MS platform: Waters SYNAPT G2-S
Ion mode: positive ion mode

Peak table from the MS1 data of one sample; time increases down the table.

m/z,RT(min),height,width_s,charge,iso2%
139.124,12.60,6.3e2,48,-,-
164.107,12.60,4.7e2,56,-,-
305.156,12.60,4.0e2,45,-,-
162.128,12.60,2.9e2,48,-,-
228.269,12.60,2.4e2,36,-,-
685.433,12.68,2.0e3,16,-,-
701.408,12.68,2.0e3,20,1,-
112.896,12.68,1.0e3,189,-,-
708.505,12.68,7.2e2,25,-,-
167.118,12.68,5.2e2,69,-,-
229.105,12.68,4.7e2,101,-,-
165.139,12.68,3.8e2,76,-,-
130.160,12.68,3.4e2,41,-,-
789.598,12.68,2.6e2,40,-,-
187.095,12.74,7.3e2,133,-,-
151.123,12.74,5.0e2,237,-,-
259.151,12.74,4.7e2,44,-,-
287.147,12.74,3.5e2,53,-,-
249.147,12.74,2.9e2,40,-,-
179.118,12.82,4.2e2,93,-,-
192.174,12.82,3.4e2,64,-,-
401.139,12.82,3.3e2,56,-,-
329.156,12.82,2.9e2,72,-,-
299.146,12.82,2.6e2,69,-,-
302.080,12.82,2.6e2,43,-,-
126.066,12.82,2.1e2,56,-,-
207.111,12.88,5.7e2,40,-,-
355.278,12.88,5.2e2,28,-,-
304.300,12.88,4.1e2,40,-,-
788.586,12.88,3.4e2,36,-,-
168.114,12.88,3.2e2,44,-,-
468.805,12.88,2.9e2,96,-,-
181.096,12.88,2.6e2,64,-,-
815.656,12.88,2.0e2,32,-,-
483.178,12.93,1.2e3,23,-,-
137.108,12.93,1.1e3,197,-,-
719.522,12.93,5.4e2,33,1,-
180.114,12.93,4.5e2,148,-,-
400.216,12.93,3.5e2,129,-,-
307.188,12.93,3.3e2,37,-,-
231.099,12.93,2.7e2,36,-,-
271.116,12.93,2.7e2,20,-,-
375.214,13.01,1.6e3,234,-,-
779.149,13.01,7.3e2,28,1,92
499.154,13.01,4.9e2,16,-,-
289.154,13.01,4.3e2,40,-,-
289.068,13.01,4.2e2,53,-,-
165.048,13.01,3.9e2,133,-,-
166.134,13.01,3.5e2,43,-,-
467.205,13.07,2.0e3,23,1,-
758.219,13.07,1.3e3,28,1,-
177.113,13.07,6.5e2,53,-,-
175.132,13.07,5.6e2,73,-,-
373.219,13.07,5.1e2,210,-,-
187.144,13.07,4.3e2,16,-,-
333.151,13.07,4.2e2,53,-,-
318.125,13.07,3.9e2,73,-,-
171.063,13.07,3.8e2,97,-,-
313.163,13.07,3.1e2,49,-,-
110.072,13.15,1.2e3,217,-,-
395.889,13.15,8.3e2,25,-,-
123.941,13.15,7.2e2,68,-,-
634.869,13.15,5.6e2,20,-,-
415.150,13.15,5.5e2,23,-,-
350.253,13.15,5.0e2,48,-,-
831.688,13.15,3.6e2,21,-,-
705.522,13.15,2.9e2,16,-,-
216.923,13.21,2.0e3,44,-,-
352.897,13.21,1.8e3,20,-,-
248.870,13.21,1.8e3,60,-,-
463.874,13.21,1.6e3,17,-,-
504.845,13.21,1.1e3,17,-,-
259.916,13.21,1.0e3,25,-,-
488.872,13.21,8.8e2,17,-,-
250.868,13.21,8.5e2,32,-,-
546.824,13.21,8.5e2,17,-,-
808.739,13.21,8.4e2,20,-,-
215.090,13.21,8.3e2,20,-,-
139.915,13.21,7.9e2,45,-,-
588.809,13.21,7.7e2,25,-,-
426.828,13.21,6.7e2,21,-,-
218.920,13.21,6.1e2,25,-,-
107.967,13.21,5.9e2,52,-,-
264.844,13.21,5.8e2,61,-,-
327.902,13.21,5.6e2,25,-,-
714.751,13.21,5.5e2,28,-,-
275.890,13.21,5.5e2,37,-,-
761.218,13.21,5.2e2,17,-,-
630.789,13.21,4.4e2,53,-,-
672.767,13.21,4.4e2,45,-,-
268.850,13.21,4.2e2,32,-,-
122.072,13.21,4.0e2,28,-,-
430.242,13.21,3.9e2,81,-,-
337.236,13.21,3.9e2,28,-,-
385.291,13.21,3.5e2,97,-,-
105.954,13.29,2.5e3,185,-,-
436.858,13.29,2.3e3,17,-,-
368.871,13.29,2.1e3,17,-,-
530.848,13.29,2.1e3,12,-,-
213.110,13.29,2.1e3,242,-,-
708.806,13.29,1.6e3,12,-,-
274.873,13.29,1.6e3,12,-,-
478.835,13.29,1.4e3,17,-,-
682.795,13.29,1.4e3,12,-,-
190.912,13.29,1.4e3,17,-,-
326.885,13.29,1.2e3,17,-,-
146.981,13.29,1.2e3,145,-,-
410.850,13.29,1.1e3,17,-,-
384.845,13.29,1.1e3,25,-,-
684.201,13.29,1.0e3,25,-,-
834.746,13.29,1.0e3,17,-,-
108.081,13.29,9.3e2,12,-,-
260.897,13.29,9.2e2,12,-,-
234.894,13.29,8.1e2,45,-,-
452.833,13.29,8.0e2,20,-,-
464.860,13.29,7.7e2,12,-,-
740.752,13.29,6.9e2,20,-,-
642.817,13.29,6.7e2,25,-,-
438.857,13.29,6.5e2,28,-,-
178.123,13.29,6.2e2,17,-,-
201.110,13.29,5.7e2,229,-,-
742.751,13.29,5.3e2,25,-,-
793.777,13.29,5.1e2,17,-,-
411.864,13.29,4.2e2,32,-,-
336.835,13.29,3.9e2,20,-,-
100.112,13.35,1.8e3,20,-,-
778.790,13.35,9.5e2,20,-,-
207.124,13.35,3.4e2,53,-,-
108.962,13.49,2.5e3,16,-,-
156.890,13.49,2.4e3,16,-,-
122.965,13.49,2.2e3,16,-,-
133.064,13.49,1.2e3,24,-,-
134.954,13.49,8.3e2,16,-,-
115.980,13.49,6.9e2,33,-,-
113.941,13.49,6.4e2,72,-,-
258.863,13.49,4.4e2,25,-,-
109.959,13.49,4.1e2,21,-,-
177.958,13.49,3.7e2,21,-,-
197.917,13.55,1.9e3,16,-,-
291.864,13.55,4.0e2,59,-,-
121.959,13.62,4.3e2,20,-,-
246.862,13.62,3.3e2,72,-,-
315.841,13.62,2.2e2,39,-,-
116.975,13.68,8.6e2,36,-,-
192.921,13.68,7.0e2,31,-,-
139.964,13.68,6.5e2,44,-,-
151.950,13.68,4.2e2,21,-,-
154.991,13.68,3.0e2,28,-,-
111.969,13.76,1.5e3,39,-,-
217.860,13.76,7.8e2,39,-,-
138.959,13.76,7.4e2,31,-,-
136.463,13.76,5.7e2,28,-,-
196.411,13.76,5.7e2,33,-,-
157.962,13.76,3.4e2,36,-,-
389.815,13.76,3.3e2,28,-,-
146.952,13.76,2.5e2,36,-,-
331.844,13.76,2.4e2,44,-,-
131.951,13.82,1.8e3,56,-,-
168.920,13.82,8.6e2,20,-,-
219.898,13.82,7.8e2,51,-,-
127.979,13.82,5.4e2,31,-,-
216.933,13.82,3.8e2,64,-,-
183.958,13.82,3.6e2,35,-,-
425.787,13.82,3.0e2,64,-,-
104.959,13.82,2.4e2,31,-,-
223.955,13.82,1.8e2,28,-,-
172.409,13.82,1.7e2,51,-,-
262.858,13.87,2.1e3,33,-,-
135.993,13.87,1.2e3,48,-,-
276.884,13.87,9.0e2,56,-,-
303.884,13.87,7.0e2,56,-,-
385.839,13.87,6.9e2,47,-,-
258.887,13.87,6.3e2,49,-,-
453.783,13.87,4.7e2,44,-,-
172.862,13.87,4.2e2,56,-,-
210.945,13.87,3.8e2,23,-,-
187.406,13.87,3.7e2,28,-,-
238.935,13.87,3.4e2,47,-,-
115.941,13.87,2.9e2,35,-,-
259.888,13.87,2.9e2,51,-,-
173.870,13.87,2.6e2,39,-,-
171.420,13.87,2.3e2,28,-,-
242.380,13.87,2.2e2,35,-,-
411.756,13.95,1.4e3,31,-,-
133.912,13.95,5.7e2,60,-,-
348.887,13.95,5.6e2,67,-,-
185.928,13.95,4.9e2,62,-,-
149.958,13.95,4.6e2,20,-,-
280.868,13.95,4.6e2,47,-,-
293.857,13.95,4.1e2,39,-,-
151.945,13.95,3.8e2,35,-,-
408.854,13.95,3.6e2,44,-,-
173.962,13.95,3.1e2,31,-,-
128.951,13.95,3.1e2,47,-,-
248.861,13.95,2.9e2,23,-,-
221.912,13.95,2.9e2,31,-,-
153.920,13.95,2.9e2,35,-,-
235.399,13.95,2.8e2,28,-,-
425.834,13.95,2.4e2,64,-,-
218.867,14.01,9.1e2,44,-,-
